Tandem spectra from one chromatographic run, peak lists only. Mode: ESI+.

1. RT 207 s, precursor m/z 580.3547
{"msms": {"116.9670": 9, "134.9809": 2, "195.0353": 100, "545.5063": 2, "562.4832": 2, "580.3539": 24}}

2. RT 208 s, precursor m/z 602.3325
{"msms": {"166.0204": 4, "177.0946": 20, "217.0150": 41, "250.1767": 27, "266.1758": 39, "408.3114": 24, "417.2388": 18, "482.2075": 13, "539.2827": 7, "542.2578": 28, "585.4032": 29, "602.3381": 100}}

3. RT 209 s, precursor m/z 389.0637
{"msms": {"116.9677": 23, "134.9781": 4, "195.0358": 100, "329.0065": 2, "371.0536": 23, "389.0679": 7}}

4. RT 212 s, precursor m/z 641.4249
{"msms": {"219.1740": 100, "361.2215": 3, "624.4056": 7, "624.4810": 2, "641.4276": 46}}

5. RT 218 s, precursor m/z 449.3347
{"msms": {"59.0622": 100, "117.0091": 21, "147.0206": 10, "170.9114": 5, "195.0362": 20, "243.0249": 14, "279.2336": 11, "297.2439": 4, "431.0098": 22}}

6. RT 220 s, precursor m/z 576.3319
{"msms": {"119.0867": 22, "133.0640": 9, "263.1366": 5, "307.1166": 5, "341.2559": 2, "397.1941": 14, "411.1812": 4, "479.3848": 3, "531.2741": 100, "541.4586": 5, "559.2994": 3, "559.4724": 13, "576.3372": 66}}

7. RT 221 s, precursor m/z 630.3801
{"msms": {"100.1117": 10, "119.0849": 9, "223.0609": 8, "225.0661": 11, "283.0477": 7, "341.0271": 9, "343.0180": 10, "355.0647": 14, "356.0635": 6, "357.0653": 6, "371.1133": 13, "373.0982": 34, "447.1228": 25, "517.0102": 13, "531.2729": 40, "613.1724": 10, "613.3849": 6, "630.3815": 100}}

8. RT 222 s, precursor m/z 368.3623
{"msms": {"59.0626": 100, "101.0617": 4, "149.0238": 6, "195.0330": 4, "221.0813": 2, "333.2813": 2, "351.2360": 15, "351.2705": 2, "368.3629": 26}}

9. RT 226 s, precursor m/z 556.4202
{"msms": {"87.0481": 3, "133.0638": 6, "177.0908": 34, "195.0332": 4, "281.0461": 2, "357.0679": 3, "371.2133": 16, "373.1035": 6, "386.2979": 2, "475.4502": 3, "496.2323": 9, "503.4389": 6, "521.3121": 3, "539.1334": 3, "539.2831": 3, "539.4191": 5, "539.4627": 3, "556.4218": 100}}

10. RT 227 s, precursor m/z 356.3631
{"msms": {"59.0628": 100, "161.0952": 6, "177.0856": 2, "249.1814": 9, "253.1439": 12, "298.3149": 8, "339.2479": 6, "339.3282": 9, "356.3605": 35}}

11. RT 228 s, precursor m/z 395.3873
{"msms": {"59.0666": 8, "71.0873": 6, "109.1039": 11, "191.1797": 11, "195.0340": 9, "195.1227": 9, "216.9548": 9, "274.9442": 10, "277.0292": 10, "314.9898": 8, "335.0471": 10, "335.3276": 11, "359.3710": 9, "377.3289": 9, "377.3855": 21, "378.2685": 73, "378.3367": 39, "395.3848": 100}}

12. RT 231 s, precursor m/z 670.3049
{"msms": {"409.0688": 3, "541.1570": 6, "597.2196": 30, "653.2841": 100, "653.3513": 2, "653.3775": 6, "670.3054": 20}}

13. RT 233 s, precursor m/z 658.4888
{"msms": {"101.0585": 1, "133.0626": 2, "133.0830": 1, "177.0908": 20, "385.2070": 1, "459.2594": 9, "596.2463": 1, "597.4203": 1, "598.2295": 1, "598.4205": 6, "658.4871": 100}}

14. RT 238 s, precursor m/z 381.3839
{"msms": {"59.0637": 4, "101.0588": 1, "121.1003": 5, "172.9428": 6, "195.0322": 2, "195.0443": 3, "195.1290": 4, "200.9721": 4, "238.9949": 5, "252.0522": 3, "258.9359": 4, "260.9584": 19, "262.9838": 3, "319.2964": 3, "321.2057": 3, "336.3271": 5, "364.2655": 5, "381.3835": 100}}

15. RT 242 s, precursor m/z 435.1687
{"msms": {"59.0661": 1, "100.1123": 11, "116.9671": 2, "165.0275": 21, "183.0440": 29, "195.0355": 12, "229.0011": 28, "285.1423": 7, "314.9834": 34, "314.9990": 18, "356.8435": 4, "375.0250": 14, "379.0951": 21, "398.8360": 4, "417.3754": 4, "418.1671": 28, "435.1751": 100}}

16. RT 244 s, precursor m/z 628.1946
{"msms": {"207.0292": 5, "221.0808": 5, "223.0612": 19, "241.0684": 3, "267.0012": 12, "281.0500": 13, "285.0121": 3, "297.0846": 12, "299.0655": 4, "341.0179": 12, "355.0687": 73, "371.1020": 100, "429.0862": 14, "445.1212": 24, "593.1550": 6, "593.1760": 5, "611.1484": 3, "628.1938": 54}}

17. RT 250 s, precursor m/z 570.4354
{"msms": {"133.0658": 4, "177.0904": 50, "255.2319": 2, "371.2066": 13, "489.4665": 9, "499.4539": 1, "507.4709": 2, "517.4608": 7, "535.4747": 5, "553.4199": 2, "553.4853": 4, "570.4377": 100}}

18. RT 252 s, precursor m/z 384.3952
{"msms": {"59.0632": 100, "85.1017": 5, "117.0914": 12, "149.0211": 3, "288.9222": 5, "326.3475": 5, "367.2760": 69}}

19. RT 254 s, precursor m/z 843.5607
{"msms": {"100.1139": 3, "843.5667": 100}}

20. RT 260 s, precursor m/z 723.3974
{"msms": {"59.0628": 7, "217.0179": 2, "351.2476": 2, "499.0036": 2, "663.3740": 2, "682.1960": 3, "682.2244": 3, "700.2208": 12, "723.4009": 100}}

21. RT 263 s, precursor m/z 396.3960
{"msms": {"57.0727": 3, "59.0630": 100, "71.0874": 3, "87.0454": 2, "101.0596": 9, "113.1331": 4, "149.0231": 58, "249.0758": 8, "261.1505": 12, "379.2133": 34, "379.2775": 2, "379.3368": 2, "396.3951": 45}}

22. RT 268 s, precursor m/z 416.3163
{"msms": {"113.0934": 5, "135.0796": 37, "135.1177": 5, "151.0948": 7, "191.1416": 27, "193.1180": 12, "199.0717": 7, "232.9870": 8, "247.1955": 5, "255.1974": 15, "287.1668": 30, "299.1611": 10, "343.2314": 44, "381.3209": 7, "399.2498": 69, "399.3200": 9, "399.3382": 6, "416.3159": 100}}

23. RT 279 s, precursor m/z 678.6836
{"msms": {"213.2058": 2, "228.2140": 2, "234.2335": 2, "303.3008": 3, "305.3073": 3, "306.3142": 3, "322.3261": 19, "323.3346": 10, "324.3302": 4, "338.3430": 36, "339.3449": 100, "340.3484": 92, "341.0941": 22, "341.2778": 4, "341.3519": 43, "678.6863": 70}}

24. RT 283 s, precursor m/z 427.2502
{"msms": {"164.9814": 5, "179.0033": 16, "180.9772": 5, "194.9906": 9, "196.9768": 1, "197.0134": 11, "210.9900": 4, "247.0621": 5, "261.0826": 5, "263.0515": 10, "324.3248": 7, "367.0064": 6, "410.4050": 8, "427.2495": 100}}

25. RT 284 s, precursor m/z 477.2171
{"msms": {"57.0714": 2, "147.1180": 2, "159.0819": 3, "193.0405": 2, "213.1646": 3, "215.1420": 8, "223.0521": 16, "243.1758": 3, "271.2057": 15, "279.1151": 23, "305.0344": 11, "335.1775": 49, "361.0967": 37, "417.1592": 100, "477.2224": 4}}

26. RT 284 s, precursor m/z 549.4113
{"msms": {"119.0873": 3, "133.1043": 16, "169.0970": 9, "469.3545": 15, "549.4127": 100}}

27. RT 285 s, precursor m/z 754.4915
{"msms": {"59.0631": 8, "228.9967": 4, "321.3047": 14, "338.3493": 5, "417.1632": 100, "621.3186": 13, "671.1630": 7, "698.1696": 17, "737.2264": 20, "737.2554": 7, "737.2773": 10, "754.4947": 44}}

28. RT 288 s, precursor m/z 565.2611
{"msms": {"215.1427": 3, "223.0517": 20, "241.0600": 3, "271.2060": 6, "279.1137": 12, "297.1237": 3, "335.1748": 9, "397.0572": 5, "453.1237": 23, "509.1824": 100}}

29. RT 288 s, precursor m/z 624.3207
{"msms": {"223.0517": 3, "224.0558": 2, "272.2126": 2, "280.1231": 2, "281.1254": 2, "336.1772": 2, "337.1857": 2, "338.1831": 2, "435.1637": 2, "436.1610": 2, "455.1284": 4, "456.1332": 5, "510.1892": 2, "511.1895": 13, "512.1918": 21, "567.2565": 6, "568.2530": 13, "624.3188": 100}}

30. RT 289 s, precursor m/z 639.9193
{"msms": {"223.0509": 6, "224.0545": 3, "271.2045": 2, "272.2083": 3, "279.1137": 4, "280.1176": 3, "335.1769": 3, "336.1797": 5, "453.1202": 5, "454.1257": 9, "509.1838": 12, "510.1877": 36, "565.2453": 4, "566.2503": 27, "622.3112": 100, "623.3162": 10}}

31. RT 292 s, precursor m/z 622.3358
{"msms": {"223.0514": 16, "224.0540": 8, "271.2046": 7, "272.2082": 10, "279.1139": 13, "280.1173": 11, "335.1766": 11, "336.1798": 14, "397.0593": 4, "398.0630": 4, "433.1526": 4, "434.1565": 6, "453.1219": 15, "454.1251": 25, "509.1838": 34, "510.1876": 100, "565.2451": 12, "566.2496": 75}}

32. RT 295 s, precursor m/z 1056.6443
{"msms": {"509.1842": 3, "565.2454": 7, "621.3099": 100, "638.3360": 35, "1056.6437": 10}}

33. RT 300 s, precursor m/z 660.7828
{"msms": {"184.0670": 18, "216.1385": 13, "469.3288": 28, "524.9334": 20, "599.4431": 32, "600.4280": 21, "600.4439": 43, "643.4209": 33, "652.2774": 100}}

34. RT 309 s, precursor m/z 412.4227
{"msms": {"59.0631": 90, "119.0837": 3, "149.0177": 4, "232.9864": 8, "293.0001": 8, "297.2706": 5, "311.0092": 6, "352.0360": 15, "353.0708": 5, "354.3807": 4, "367.3752": 4, "382.2589": 12, "394.2734": 7, "395.2248": 6, "395.2554": 37, "395.2855": 13, "395.3913": 21, "412.4226": 100}}

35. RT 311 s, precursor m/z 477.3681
{"msms": {"59.0630": 84, "215.1430": 4, "223.0526": 6, "271.2050": 7, "279.1155": 6, "305.0328": 5, "335.1788": 20, "361.0976": 11, "363.3004": 3, "417.1605": 33, "477.3688": 100}}

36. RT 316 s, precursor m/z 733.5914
{"msms": {"184.0738": 33, "675.5404": 100, "733.5913": 25}}

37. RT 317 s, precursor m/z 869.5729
{"msms": {"184.0735": 21, "675.5415": 100, "869.5708": 17}}

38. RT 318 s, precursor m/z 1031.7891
{"msms": {"492.4648": 3, "664.9630": 1, "688.4588": 1, "694.5176": 11, "697.5105": 20, "698.5113": 5, "1014.6743": 3, "1031.7866": 100}}

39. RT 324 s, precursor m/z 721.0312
{"msms": {"100.1165": 1, "184.0733": 2, "415.1778": 1, "461.7836": 3, "500.4831": 8, "500.5011": 2, "501.4737": 3, "518.4919": 7, "519.4971": 1, "621.3353": 5, "654.4055": 1, "661.4628": 1, "680.4132": 1, "680.4439": 2, "690.9753": 2, "690.9929": 3, "691.4956": 8, "721.0321": 100}}

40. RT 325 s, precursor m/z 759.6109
{"msms": {"184.0737": 26, "701.5557": 100}}

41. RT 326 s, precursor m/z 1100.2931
{"msms": {"86.0971": 1, "540.4730": 6, "664.4548": 9, "665.4651": 6, "697.5190": 13, "723.5099": 4, "723.5369": 53, "724.5484": 28, "739.5228": 2, "740.5287": 2, "775.4835": 3, "1068.8082": 3, "1069.3088": 5, "1100.2925": 100}}

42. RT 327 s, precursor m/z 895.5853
{"msms": {"184.0737": 17, "701.5597": 100, "895.5880": 17}}

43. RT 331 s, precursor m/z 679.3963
{"msms": {"59.0631": 49, "184.0732": 100, "185.0770": 19, "186.0790": 6, "621.3422": 33}}

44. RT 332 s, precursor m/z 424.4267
{"msms": {"59.0624": 100, "101.0659": 5, "149.0249": 2, "230.2468": 7, "239.1504": 5, "364.2603": 8, "407.3711": 3, "424.4244": 52}}

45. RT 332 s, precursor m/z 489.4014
{"msms": {"59.0645": 16, "59.0847": 1, "195.0346": 5, "195.0474": 3, "237.0815": 11, "328.2568": 13, "489.3976": 100}}

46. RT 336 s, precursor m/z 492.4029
{"msms": {"57.0741": 5, "71.0881": 5, "141.1622": 5, "149.0253": 3, "251.0476": 12, "298.1885": 11, "307.1156": 11, "363.1741": 50, "419.2297": 32, "447.3512": 47, "475.2949": 69, "492.3990": 100}}

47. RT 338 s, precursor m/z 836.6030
{"msms": {"184.0733": 10, "778.5378": 100}}

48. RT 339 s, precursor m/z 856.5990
{"msms": {"59.0632": 10, "184.0750": 17, "184.0967": 3, "577.5243": 19, "578.5250": 31, "579.5252": 94, "593.3844": 3, "673.4832": 4, "711.4633": 3, "713.4655": 4, "759.5322": 4, "798.5590": 100, "839.5427": 12, "839.5692": 10, "839.5953": 2}}

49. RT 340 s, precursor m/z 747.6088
{"msms": {"184.0732": 54, "689.5595": 100, "729.5952": 3, "747.6022": 100}}

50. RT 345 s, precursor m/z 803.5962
{"msms": {"219.1747": 100, "220.1780": 79, "221.1807": 18, "730.4687": 3, "786.5330": 28}}

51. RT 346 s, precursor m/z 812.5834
{"msms": {"184.0737": 12, "754.5383": 100}}

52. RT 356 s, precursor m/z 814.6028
{"msms": {"184.0736": 12, "756.5535": 100, "814.6046": 17}}

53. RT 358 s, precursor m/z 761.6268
{"msms": {"184.0740": 25, "703.5772": 100, "761.6262": 13}}

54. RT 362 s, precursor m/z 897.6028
{"msms": {"184.0732": 17, "703.5726": 100, "897.6014": 18}}

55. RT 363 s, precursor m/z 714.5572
{"msms": {"184.0735": 19, "542.4927": 9, "573.4894": 100, "666.4811": 16, "703.5740": 51}}

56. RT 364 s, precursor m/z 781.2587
{"msms": {"124.9997": 2, "184.0733": 100, "185.0757": 9, "779.0530": 2}}

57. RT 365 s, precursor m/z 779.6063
{"msms": {"146.9802": 7, "184.0729": 91, "185.0756": 7, "574.4889": 21, "595.4676": 16, "596.4689": 71, "719.4572": 10, "719.4786": 5, "720.4659": 100, "756.5593": 8}}

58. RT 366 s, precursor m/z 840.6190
{"msms": {"184.0728": 12, "782.5655": 100, "840.6134": 27}}

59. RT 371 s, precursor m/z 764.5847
{"msms": {"184.0737": 47, "337.2747": 3, "339.2900": 3, "623.5018": 88, "706.5355": 100}}

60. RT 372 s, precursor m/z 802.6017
{"msms": {"184.0734": 41, "219.1742": 14, "220.1775": 6, "619.4680": 16, "743.4611": 19, "744.5513": 100, "780.5516": 35, "781.5533": 31, "782.5684": 13, "785.5238": 3}}

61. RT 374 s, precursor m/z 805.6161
{"msms": {"184.0739": 30, "622.4838": 2, "745.4708": 1, "746.4720": 2, "782.5674": 3, "787.6099": 1, "805.6186": 100}}

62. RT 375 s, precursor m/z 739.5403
{"msms": {"59.0611": 12, "124.9991": 5, "166.0606": 8, "184.0742": 100, "549.4945": 13, "556.4987": 63, "556.5200": 22, "597.4852": 3, "598.4637": 7, "598.4887": 10, "598.5029": 17, "680.4465": 11, "680.5007": 68, "680.5403": 15, "729.5906": 13, "729.6179": 8, "732.5384": 21, "732.5549": 62}}

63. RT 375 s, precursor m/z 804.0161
{"msms": {"184.0725": 71, "185.0757": 7, "745.5699": 3, "782.5627": 82, "783.5682": 100, "784.5723": 30}}

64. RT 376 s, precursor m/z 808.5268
{"msms": {"86.0975": 2, "124.9994": 4, "184.0726": 100, "185.0757": 44, "186.0773": 17, "805.9767": 11, "806.5658": 2}}

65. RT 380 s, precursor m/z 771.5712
{"msms": {"124.9978": 1, "184.0723": 19, "185.0772": 4, "579.5367": 1, "580.5347": 6, "581.5445": 6, "582.5417": 16, "623.4963": 2, "754.5457": 2, "758.5718": 4, "759.5729": 5, "760.5670": 3, "766.5886": 1, "769.0836": 1, "771.5711": 100}}

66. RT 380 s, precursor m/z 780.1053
{"msms": {"184.0729": 55, "185.0756": 7, "758.5679": 66, "759.5715": 100, "760.5740": 47}}

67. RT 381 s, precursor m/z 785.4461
{"msms": {"184.0733": 100, "185.0761": 36, "186.0773": 24, "187.0804": 3, "783.0518": 2}}

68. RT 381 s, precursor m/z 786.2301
{"msms": {"86.0982": 3, "125.0006": 3, "184.0727": 100, "185.0756": 36, "186.0774": 26, "187.0809": 5, "771.5779": 3, "783.0654": 2, "784.6115": 3}}

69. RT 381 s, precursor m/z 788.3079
{"msms": {"184.0723": 76, "185.0702": 5, "186.0759": 8, "187.0820": 5, "758.5726": 92, "759.5108": 2, "759.5657": 100, "759.6255": 5, "782.5626": 84, "782.6163": 7, "783.5688": 82, "783.6293": 12, "784.5699": 10}}

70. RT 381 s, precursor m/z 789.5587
{"msms": {"184.0730": 35, "362.1713": 7, "478.3278": 100, "502.3258": 61, "526.3260": 51, "575.4905": 25, "575.5241": 8, "637.4164": 13, "661.4255": 41, "737.4617": 35, "740.4991": 16, "758.5681": 58, "759.5677": 24, "761.4422": 39, "782.5777": 32, "783.5690": 30, "784.5816": 12, "785.5783": 10}}

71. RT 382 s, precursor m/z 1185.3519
{"msms": {"184.0742": 10, "758.5614": 29, "759.5516": 5, "772.6082": 6, "780.5533": 5, "781.5490": 4, "782.5627": 100, "783.5477": 6, "783.5897": 9, "796.5715": 5, "804.5531": 10, "805.5374": 5, "805.5710": 6, "806.5645": 57, "807.5653": 4, "829.5596": 3, "830.5695": 3, "1185.3384": 10}}

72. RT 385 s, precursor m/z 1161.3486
{"msms": {"184.0724": 9, "758.5649": 76, "759.5704": 7, "780.5477": 5, "781.5503": 4, "782.5668": 100, "783.5694": 6, "804.5450": 3, "805.5511": 3, "806.5642": 14, "1161.3362": 6}}

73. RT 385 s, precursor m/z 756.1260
{"msms": {"124.9984": 2, "184.0727": 100, "734.5599": 12, "737.5938": 6}}

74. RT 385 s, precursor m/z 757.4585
{"msms": {"124.9999": 4, "184.0727": 100, "185.0762": 16, "186.0776": 4, "696.4751": 2, "754.5281": 3, "755.1466": 5}}

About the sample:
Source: Homo sapiens
Clinical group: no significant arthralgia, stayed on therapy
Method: positive mode
Treatment: before aromatase inhibitor therapy
Material: serum
Time: baseline
Project: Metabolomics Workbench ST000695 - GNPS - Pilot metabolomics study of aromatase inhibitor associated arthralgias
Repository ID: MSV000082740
